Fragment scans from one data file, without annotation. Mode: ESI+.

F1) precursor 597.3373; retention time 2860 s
72.0767; 2
84.0408; 2
84.0781; 23
119.0827; 3
130.0833; 5
138.0878; 3
147.1089; 7
170.0854; 2
173.1270; 6
189.1225; 4
211.1760; 6
250.1395; 3
275.1919; 3
285.1207; 2
328.2591; 2
358.2725; 4
359.2713; 2
421.1793; 3
421.3024; 100
422.3040; 13
476.6785; 2
494.2239; 3
499.3098; 2
543.2953; 3
561.1666; 3
580.3271; 2
585.9231; 3
597.3358; 15

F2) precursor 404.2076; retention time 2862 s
43.0128; 2
57.0277; 2
61.0225; 2
69.0273; 14
81.0270; 3
83.0421; 2
85.0214; 3
87.0365; 2
91.0319; 1
93.0628; 3
99.0370; 2
103.0318; 1
105.0627; 100
106.0656; 4
111.0369; 5
119.0418; 2
121.0571; 53
122.0607; 2
129.0469; 10
147.0572; 7
267.1142; 2

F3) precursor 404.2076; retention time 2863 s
43.0127; 1
57.0275; 3
61.0228; 2
69.0272; 14
81.0267; 2
83.0423; 3
85.0213; 3
91.0324; 2
93.0627; 3
103.0314; 1
105.0627; 100
106.0660; 4
111.0367; 4
119.0411; 2
121.0570; 55
122.0604; 1
129.0470; 9
147.0572; 8
267.1145; 2

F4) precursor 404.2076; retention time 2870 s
43.0138; 1
55.0133; 1
57.0290; 2
61.0240; 1
69.0287; 13
71.0442; 1
81.0280; 2
83.0442; 2
85.0233; 3
87.0382; 2
91.0319; 1
93.0639; 2
99.0378; 2
105.0643; 100
106.0677; 3
111.0383; 5
119.0431; 3
121.0589; 49
122.0621; 2
129.0484; 10
147.0590; 9
267.1171; 2

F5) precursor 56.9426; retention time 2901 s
41.0263; 7
56.9416; 100

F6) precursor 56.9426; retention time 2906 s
55.9346; 100
56.0495; 26
56.0767; 1
56.1732; 2
56.9344; 19
56.9419; 28
56.9655; 32
56.9997; 1
57.0537; 5

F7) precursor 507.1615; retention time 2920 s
72.9378; 1
81.0356; 2
99.9878; 2
113.9631; 59
117.0330; 2
147.0781; 1
152.9946; 2
154.9895; 26
161.9716; 2
175.1225; 2
192.9208; 2
193.9203; 100
194.9227; 3
202.9954; 2
234.9466; 21
255.2137; 1
323.2014; 1
345.1498; 42
346.1523; 4
393.1587; 1
420.1106; 1
425.1068; 45
426.1101; 5
435.1830; 2
466.1328; 4

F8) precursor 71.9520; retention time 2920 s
42.0342; 11
43.0546; 5
44.0493; 2
53.0384; 2
55.0553; 18
55.9343; 12
55.9552; 4
56.0497; 16
57.0567; 16
71.9518; 100

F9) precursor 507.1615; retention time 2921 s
71.0491; 1
72.9366; 3
113.9632; 53
123.0808; 1
154.9899; 25
161.9690; 4
162.9687; 1
183.1015; 1
193.9203; 100
194.9215; 2
202.9967; 1
218.9026; 1
234.9467; 21
345.1508; 57
346.1523; 6
393.1578; 1
397.6740; 1
425.1070; 41
426.1092; 7
442.7964; 1
466.1316; 2
472.2445; 2

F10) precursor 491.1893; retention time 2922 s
56.9639; 6
61.0108; 2
71.0490; 2
135.0808; 3
136.9212; 44
151.1467; 3
161.1338; 4
177.9479; 83
178.9476; 1
195.0668; 1
229.0875; 1
254.2041; 2
255.2095; 7
279.1559; 2
311.1705; 6
324.2013; 2
329.1771; 6
331.1385; 2
335.1949; 2
345.1882; 2
388.7340; 2
409.1343; 100
409.1983; 3
410.1383; 12
410.2436; 2
447.1817; 3
450.1634; 4
473.2087; 2

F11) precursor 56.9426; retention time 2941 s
55.9345; 100
56.0497; 16
56.9426; 34
56.9652; 10
57.0521; 5

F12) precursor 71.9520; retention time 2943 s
42.0338; 21
43.0288; 10
44.0134; 7
44.0499; 13
55.0542; 26
55.9339; 14
55.9567; 27
55.9806; 1
56.0497; 28
56.3844; 2
56.6667; 2
57.0569; 28
70.0657; 5
71.9519; 100

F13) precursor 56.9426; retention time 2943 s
41.0264; 5
41.0378; 9
44.6512; 5
56.9416; 100

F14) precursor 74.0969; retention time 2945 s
41.9575; 9
44.0489; 10
46.0654; 100
46.4541; 1
56.9347; 12
63.2590; 2
74.0967; 13

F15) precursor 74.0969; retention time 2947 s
41.9574; 3
42.0341; 31
44.0496; 21
46.0657; 100
46.3545; 2
46.3921; 1
47.9615; 1
56.9367; 3
74.0948; 15

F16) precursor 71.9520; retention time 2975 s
40.0301; 1
40.9863; 2
42.0340; 51
42.0636; 1
44.0495; 14
45.0520; 3
53.0384; 9
55.0541; 44
55.0803; 1
55.9343; 33
56.0497; 25
57.0573; 72
57.1692; 2
57.3898; 2
71.9516; 100

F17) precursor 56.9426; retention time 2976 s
41.0400; 8
53.0384; 4
56.9420; 100

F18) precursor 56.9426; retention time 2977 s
55.9342; 100
55.9645; 1
56.0498; 28
56.9418; 32
56.9654; 12
57.0525; 6

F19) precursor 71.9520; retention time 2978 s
42.0346; 26
44.0487; 8
53.0383; 2
55.0542; 17
55.9578; 7
56.0499; 27
56.0853; 1
57.0574; 18
71.9510; 100

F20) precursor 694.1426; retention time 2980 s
72.0793; 10
84.0429; 23
99.9848; 14
137.0430; 9
183.0599; 16
201.1059; 11
283.0556; 8
327.1732; 21
380.0672; 9
399.1867; 17
469.0129; 9
469.1647; 11
483.3445; 8
504.1843; 8
506.1475; 8
517.8227; 9
522.2422; 14
575.1513; 17
600.1063; 8
618.0389; 15
620.9202; 9
640.0912; 26
649.3541; 9
653.0215; 11
657.9624; 10
676.9286; 9
683.6044; 12
694.1400; 100

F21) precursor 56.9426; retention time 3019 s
42.0339; 5
54.9377; 8
56.9419; 100

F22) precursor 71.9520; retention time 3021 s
40.1558; 2
41.0388; 8
42.0343; 25
42.0666; 1
44.0502; 6
44.2404; 1
55.0166; 1
55.0534; 8
55.9340; 5
55.9576; 9
56.0507; 7
57.0571; 30
70.0637; 7
71.9520; 100

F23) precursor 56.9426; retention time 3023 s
41.0393; 11
42.0328; 10
56.9410; 100

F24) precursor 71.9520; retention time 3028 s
42.0347; 5
44.0500; 12
55.0542; 11
55.3034; 1
55.9347; 19
55.9579; 19
55.9856; 1
56.0495; 42
57.0579; 33
70.0621; 3
71.9526; 100

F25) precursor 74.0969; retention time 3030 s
40.1752; 2
44.0497; 22
46.0656; 100
56.9340; 3
74.0978; 12

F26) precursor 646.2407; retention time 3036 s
159.0941; 1
273.1225; 20
287.1378; 4
299.0999; 1
305.1485; 100
306.1526; 7
331.1262; 2
342.0955; 3
614.2135; 3
628.2260; 2
646.2372; 88

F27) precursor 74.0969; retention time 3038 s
41.9578; 18
42.0331; 15
44.0498; 46
44.1694; 3
45.0571; 5
46.0655; 100
49.9874; 12
56.9351; 14
74.0967; 21

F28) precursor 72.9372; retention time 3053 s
44.0493; 4
55.9346; 96
56.0583; 1
56.9641; 3
57.0572; 10
58.0620; 2
72.9370; 100

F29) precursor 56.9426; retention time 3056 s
55.9346; 100
56.0492; 30
56.9419; 34
56.9644; 25
57.0133; 2

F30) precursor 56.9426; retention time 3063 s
42.0348; 16
54.0692; 6
56.9424; 100

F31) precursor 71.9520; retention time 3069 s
40.2903; 1
41.0378; 5
41.8233; 2
42.0341; 33
44.0500; 16
55.0545; 19
55.9347; 12
55.9574; 18
56.0492; 45
57.0576; 81
57.0863; 2
57.4721; 2
68.2074; 1
71.9517; 100

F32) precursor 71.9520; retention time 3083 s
40.1070; 2
41.0379; 5
42.0347; 20
44.0498; 15
55.0544; 6
55.9340; 11
55.9574; 26
56.0497; 7
57.0579; 50
57.0852; 2
70.0663; 5
71.9521; 100

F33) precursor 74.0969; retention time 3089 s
42.0331; 7
42.1182; 2
44.0496; 14
44.2456; 3
45.0530; 8
46.0649; 100
46.0941; 1
49.9870; 13
56.9351; 31
57.9313; 14
74.0954; 34

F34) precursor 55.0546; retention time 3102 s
40.0311; 100
55.0539; 45

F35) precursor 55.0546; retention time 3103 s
40.0311; 11
53.0388; 100

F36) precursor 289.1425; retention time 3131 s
42.0406; 10
66.0400; 6
70.0707; 8
81.0682; 13
87.0971; 14
95.0825; 10
114.0788; 12
115.0492; 6
119.0832; 7
130.0503; 7
133.0989; 7
135.0415; 14
136.0440; 18
137.0461; 18
143.0485; 22
152.1116; 11
159.1135; 7
162.8713; 9
173.0468; 12
174.9271; 7
202.0559; 24
203.0573; 100
203.1422; 13
204.0610; 79
213.1264; 8
243.1476; 6
253.1167; 16
271.1263; 8

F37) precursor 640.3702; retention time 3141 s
60.0787; 1
85.0294; 6
86.0960; 1
91.0515; 2
93.0711; 2
107.0858; 2
109.1003; 1
119.0868; 1
121.0976; 1
133.1013; 2
147.1155; 2
155.0826; 1
163.0739; 1
163.1122; 1
181.0839; 1
210.1194; 2
291.1595; 1
317.1105; 1
325.0236; 2
337.2562; 1
348.8196; 1
352.1704; 1
387.2470; 2
405.2667; 1
430.2949; 2
464.3354; 54
465.3387; 9
640.3681; 100

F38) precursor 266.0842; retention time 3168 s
56.9425; 13
70.9580; 23
83.0846; 4
95.0847; 4
96.9722; 13
97.9682; 91
110.9891; 37
111.9842; 22
112.9674; 5
113.9630; 22
120.9731; 12
122.9891; 100
123.9862; 7
137.0048; 29
138.0013; 6
140.9979; 4
149.0068; 6
149.1165; 8
150.9837; 5
151.0202; 12
152.0156; 7
154.9794; 5
168.9928; 9
178.0854; 4
179.0523; 28
193.1033; 7
201.9078; 4
225.0517; 6

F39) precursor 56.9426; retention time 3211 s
54.9371; 12
56.9404; 100

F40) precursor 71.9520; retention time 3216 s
40.0697; 1
42.0336; 25
42.0403; 15
43.0531; 3
43.9658; 4
44.0494; 12
44.6258; 1
55.0527; 3
55.9336; 8
55.9573; 12
56.0494; 12
57.0565; 31
64.5294; 3
71.9519; 100

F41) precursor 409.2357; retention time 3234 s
43.0540; 8
57.0689; 15
60.0794; 7
83.0842; 7
99.0411; 8
100.1110; 12
113.0937; 9
133.1028; 9
138.0659; 7
161.1291; 10
175.1184; 12
193.1254; 8
195.1006; 7
209.0829; 7
243.2095; 16
249.1124; 7
256.9557; 7
269.0282; 11
297.1255; 10
332.0280; 8
345.1117; 11
345.2794; 10
346.1824; 12
348.1557; 8
368.0976; 12
373.2346; 10
391.3324; 13
409.2347; 100

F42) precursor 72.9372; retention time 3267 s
43.0179; 9
45.0335; 4
45.0523; 2
54.9478; 8
55.0539; 3
55.9347; 100
57.0573; 16
58.0597; 3
70.0657; 6
72.9371; 98

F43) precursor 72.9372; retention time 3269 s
40.0272; 3
41.0375; 1
42.0335; 5
43.0177; 3
44.9975; 11
45.0330; 5
55.0177; 3
55.9347; 90
56.9641; 1
57.0576; 9
58.0613; 8
72.9371; 100

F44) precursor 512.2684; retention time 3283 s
76.0589; 100
85.0852; 9
95.1062; 4
119.1075; 2
133.1237; 6
135.1398; 5
145.1239; 3
147.1403; 4
149.1548; 3
157.1239; 2
159.1405; 4
161.1557; 6
171.1390; 3
175.1703; 3
189.1867; 3
199.1716; 2
201.1867; 4
211.1712; 3
227.2038; 2
239.2021; 3
311.2957; 4
321.2803; 24
322.2846; 2
339.2907; 21
340.2943; 3
363.1803; 2
414.3194; 8
419.2483; 5

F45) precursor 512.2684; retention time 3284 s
76.0591; 100
81.0896; 4
85.0846; 9
93.0899; 3
95.1068; 3
107.1061; 2
109.1239; 4
121.1213; 4
133.1241; 7
135.1397; 2
145.1241; 5
147.1392; 5
149.1545; 4
157.1245; 3
159.1400; 3
161.1554; 4
162.1606; 2
175.1733; 2
199.1721; 4
201.1882; 3
213.1875; 3
215.2018; 2
311.2955; 8
321.2803; 16
339.2909; 18
340.2914; 2
414.3198; 9
419.2477; 2

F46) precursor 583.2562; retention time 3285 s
43.0338; 3
253.1580; 5
285.1459; 5
297.1467; 100
298.1497; 9
299.1601; 7
453.2715; 3
555.2757; 6
565.2585; 6
566.2431; 4

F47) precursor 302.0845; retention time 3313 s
96.9735; 2
97.9680; 2
117.0692; 3
119.0845; 1
161.1324; 2
173.0045; 15
174.0131; 2
175.0204; 9
185.1180; 2
189.0390; 1
213.0360; 20
214.0376; 1
215.0517; 100
216.0544; 3
270.1328; 2

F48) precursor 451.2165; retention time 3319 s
55.0190; 1
56.9657; 3
69.0691; 1
96.9969; 1
97.0623; 1
134.0981; 1
157.0302; 1
170.0733; 1
197.0614; 1
199.0782; 4
201.0948; 32
215.0764; 1
245.0286; 1
245.0846; 61
246.0910; 1
285.1107; 1
329.0547; 1
333.9891; 1
362.0111; 1
395.1465; 1
451.2152; 100

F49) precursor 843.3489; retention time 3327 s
219.1047; 1
263.0948; 5
307.0838; 4
487.2388; 3
531.2263; 12
532.2296; 3
575.2155; 100
576.2178; 12

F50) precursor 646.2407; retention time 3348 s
112.0384; 4
269.1282; 4
273.1238; 36
274.1238; 11
287.1366; 6
295.1062; 20
296.1125; 19
297.1242; 5
305.1487; 100
306.1516; 14
315.1015; 6
315.1335; 6
342.0942; 11
417.3019; 5
462.1998; 10
463.2068; 17
494.2260; 12
495.2322; 27
496.2329; 4
538.2455; 4
581.2425; 5
582.2416; 82
583.2464; 6
600.2525; 10
614.2485; 21
615.2385; 12
615.2640; 10
646.2414; 70

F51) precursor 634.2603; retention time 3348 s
190.0869; 1
205.0967; 1
255.1122; 1
286.1290; 1
287.1348; 1
289.1166; 1
299.1382; 12
300.1417; 12
301.1175; 3
301.1451; 1
302.1214; 1
316.1361; 1
327.1314; 1
328.1378; 1
333.1394; 1
334.1466; 1
411.1562; 1
412.1562; 1
427.1482; 2
428.1524; 5
429.1644; 2
430.1684; 5
515.2274; 1
516.2289; 1
616.2442; 1
634.2584; 100

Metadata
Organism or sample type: Homo sapiens
Mass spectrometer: 6545 Q-TOF LC/MS
Dose: 25 uL injection
Dataset: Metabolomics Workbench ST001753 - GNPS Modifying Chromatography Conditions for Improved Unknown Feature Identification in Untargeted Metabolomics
